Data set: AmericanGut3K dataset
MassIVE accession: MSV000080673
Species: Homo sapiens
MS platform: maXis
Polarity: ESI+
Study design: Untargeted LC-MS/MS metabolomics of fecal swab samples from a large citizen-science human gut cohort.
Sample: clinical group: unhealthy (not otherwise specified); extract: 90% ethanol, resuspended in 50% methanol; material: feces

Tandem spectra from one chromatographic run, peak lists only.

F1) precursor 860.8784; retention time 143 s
strong (>30%): 652.790 775.873 794.836 795.354
medium (5-30%): 85.030 257.937 281.946 356.954 365.984 399.903 451.819 480.826 502.824 510.850 524.871 528.871 600.901 609.269 634.774 670.818 743.862 766.861 767.870 776.368 776.868 793.770 795.834 796.340

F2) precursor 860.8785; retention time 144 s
strong (>30%): 775.865 794.838 795.340
medium (5-30%): 145.050 146.053 166.870 398.988 510.862 524.872 528.870 587.743 620.865 627.813 652.790 730.881 731.386 743.852 776.361 776.856 788.338 795.847 796.337 796.831
weak (<5%): 328.979 411.826 613.327 754.866 797.843

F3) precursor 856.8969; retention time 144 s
strong (>30%): 652.791 794.838
medium (5-30%): 85.026 224.973 235.133 253.947 273.942 417.947 463.698 473.942 504.808 510.715 510.864 528.864 528.893 601.858 634.775 656.758 766.865 766.901 775.865 776.363 786.836 787.854 794.717 795.339 795.378 795.856

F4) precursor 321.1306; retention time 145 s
strong (>30%): 319.137 321.132
medium (5-30%): 261.131
weak (<5%): 136.078 175.095 181.100 182.100 194.105 304.172

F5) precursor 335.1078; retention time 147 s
strong (>30%): 333.117 335.104
medium (5-30%): 122.066 136.078 151.033 151.095 159.032 205.018 219.104 233.070 234.101 251.078 275.111 288.212 299.152 317.141 327.110 333.188
weak (<5%): 86.079 126.058 130.083 147.056 207.037 251.158 265.094 301.181 316.121 325.109

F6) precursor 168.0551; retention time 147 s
strong (>30%): 168.054
medium (5-30%): 100.073 102.967 107.086 109.067 113.038 125.982 139.055 144.984 145.016 146.044 163.028
weak (<5%): 84.957

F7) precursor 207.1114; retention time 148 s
strong (>30%): 207.109
medium (5-30%): 135.031 137.033 170.998 180.058 187.097 190.053 202.994

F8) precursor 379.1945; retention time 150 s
strong (>30%): 379.195
medium (5-30%): 84.081 115.053 140.085 147.120 149.133 155.065 178.088 179.087 192.079 236.135 240.011 247.115 249.100 253.073 261.088 274.109 281.956 285.109 300.082 307.962 315.168 333.185 343.107 346.146 347.071 359.226 373.031

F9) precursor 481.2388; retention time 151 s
strong (>30%): 481.240
medium (5-30%): 110.075 113.976 116.071 136.071 147.111 159.089 162.076 164.042 164.070 174.091 208.108 208.998 239.129 246.085 253.143 279.182 288.002 288.075 303.090 305.034 337.094 340.198 366.185 395.473 462.110 464.189 478.237

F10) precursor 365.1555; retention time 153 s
strong (>30%): 365.159
medium (5-30%): 182.082 363.155
weak (<5%): 99.045 140.072 144.087 150.054 162.097 164.106 169.098 177.009 178.077 179.086 181.121 202.087 210.113 211.112 231.019 239.127 287.175 305.048 305.971 313.118 317.958 330.207 346.094 346.170 363.104

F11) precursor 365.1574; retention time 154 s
strong (>30%): 363.162 365.156
medium (5-30%): 305.156
weak (<5%): 97.067 120.081 125.029 145.019 155.995 172.091 175.121 182.078 187.150 196.068 196.079 198.114 223.087 223.154 235.034 235.063 252.115 277.096 280.105 329.206 334.205 345.207 346.169 348.145 356.140

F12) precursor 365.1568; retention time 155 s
strong (>30%): 363.163
medium (5-30%): 305.157 365.158

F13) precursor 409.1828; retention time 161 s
strong (>30%): 409.185
weak (<5%): 102.082 103.124 113.062 128.052 136.078 152.071 155.073 163.028 163.117 190.082 202.122 235.101 264.130 266.171 300.136 301.142 319.141 361.215 366.003 373.139 374.243 379.190 393.146 402.090 407.155 407.191 407.279

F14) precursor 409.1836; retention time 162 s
strong (>30%): 409.183
medium (5-30%): 407.189
weak (<5%): 103.126 110.069 111.048 134.105 138.013 143.086 156.068 164.098 164.965 174.000 188.113 218.137 244.103 265.079 266.187 295.123 299.060 310.189 349.172 352.132 375.281 390.198 391.145 391.177 399.014 407.276

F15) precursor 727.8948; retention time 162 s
strong (>30%): 718.886 727.895
medium (5-30%): 92.070 241.948 323.961 377.147 385.460 387.925 399.126 432.938 434.379 447.988 451.823 473.827 499.985 505.983 508.921 524.881 528.874 573.872 596.772 618.415 643.338 651.909 664.434 673.376 712.382 719.396

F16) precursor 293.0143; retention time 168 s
strong (>30%): 293.013
medium (5-30%): 75.046 137.106 164.078 180.091 193.140 216.114 224.181 263.120 291.132
weak (<5%): 95.085 123.118 130.081 134.002 144.063 148.112 175.117 183.103 200.072 221.087 226.047 241.039 245.129 253.195 273.085 274.115 275.864 288.107

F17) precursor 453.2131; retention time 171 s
strong (>30%): 451.216
medium (5-30%): 393.211 453.215
weak (<5%): 394.215

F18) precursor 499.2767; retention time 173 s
strong (>30%): 499.279
medium (5-30%): 89.057 99.046 111.044 133.088 137.093 177.110 181.035 187.109 191.086 195.123 196.103 199.094 219.123 261.134 333.710 359.087 367.189 393.202 396.127 405.155 405.652 427.291 430.099 456.044 487.769 488.257 496.256

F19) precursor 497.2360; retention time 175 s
strong (>30%): 497.236
weak (<5%): 137.067 138.050 151.095 152.138 155.074 157.033 198.010 206.070 216.096 239.121 240.154 244.100 262.170 277.203 283.124 283.150 384.251 388.386 412.832 416.284 422.123 432.853 443.289 479.212 494.315 495.242 495.326

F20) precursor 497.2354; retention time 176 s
strong (>30%): 495.242 497.237
medium (5-30%): 437.234
weak (<5%): 438.239

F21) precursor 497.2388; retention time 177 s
strong (>30%): 495.241
medium (5-30%): 437.235 497.236
weak (<5%): 438.237

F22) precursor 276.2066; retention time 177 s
strong (>30%): 151.125 276.209
medium (5-30%): 134.074 136.097 150.060 152.129 184.074 211.987 257.975 258.159
weak (<5%): 83.083 90.063 133.091 136.080 156.892 160.123 164.106 168.077 172.118 174.015 180.084 183.065 192.093 236.134 245.027 257.154 259.107 261.116

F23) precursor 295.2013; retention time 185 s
strong (>30%): 194.142 293.143 295.200
medium (5-30%): 97.034 102.965 128.069 161.066 162.809 178.111 183.074 189.044 205.091 207.054 214.092 224.050 226.935 227.108 230.116 233.071 247.961 249.067 249.125 249.160 251.079 271.132 277.097 281.089 283.161

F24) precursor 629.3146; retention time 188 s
strong (>30%): 629.316
weak (<5%): 177.111 181.055 217.082 222.114 259.107 262.038 268.115 304.112 305.165 307.172 309.213 315.162 323.137 349.200 354.082 355.075 363.088 375.220 419.213 484.681 545.883 549.388 584.181 585.274 622.225 623.787 627.322

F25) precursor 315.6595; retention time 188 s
strong (>30%): 315.660
medium (5-30%): 133.087 145.018 163.029 166.092 177.113 188.105 189.047 196.088 207.053 218.097 233.071 239.078 249.117 251.080 271.128 277.095 293.145 314.134
weak (<5%): 89.061 174.073 181.037 183.076 227.112 232.130 240.115 294.139 303.121

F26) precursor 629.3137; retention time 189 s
strong (>30%): 627.319 629.314
weak (<5%): 87.045 133.086 156.088 179.086 185.113 196.099 209.125 213.012 214.052 229.154 244.149 245.023 272.695 273.102 281.101 285.158 294.168 315.159 315.660 322.133 350.989 393.207 417.175 473.174 530.673 569.310

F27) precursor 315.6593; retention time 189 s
strong (>30%): 293.142 315.660
medium (5-30%): 89.056 133.085 139.053 163.027 189.042 196.087 205.094 207.053 233.070 234.075 249.120 251.080 271.130 277.099
weak (<5%): 162.087 166.097 177.108 183.076 188.105 210.123 217.135 218.099 227.110 259.069 299.098 314.149

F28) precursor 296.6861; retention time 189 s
strong (>30%): 80.056 89.059 133.085 155.100 177.112
medium (5-30%): 90.059 102.067 111.074 124.083 131.068 133.065 134.091 135.080 146.093 164.112 168.107 295.167
weak (<5%): 91.061 107.067 127.008 132.066 142.095 171.145 172.103 185.145 197.009 199.112 274.192

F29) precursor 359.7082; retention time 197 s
strong (>30%): 89.059 133.086 166.089 188.106 351.202
medium (5-30%): 134.092 144.078 163.030 177.114 189.039 194.129 207.052 210.120 218.103 221.138 232.124 233.070 240.114 251.078 276.157 277.100 329.183 337.171 340.719 343.060 351.173 351.701 352.210

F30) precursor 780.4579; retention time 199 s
strong (>30%): 89.059 780.454
medium (5-30%): 127.059 129.058 133.088 151.096 179.009 245.070 299.013 303.146 343.188 347.253 463.087 572.134 585.206 726.099 763.433
weak (<5%): 85.030 134.088 266.100 269.057 291.070 333.201 444.741 460.680 471.283 764.442 764.497
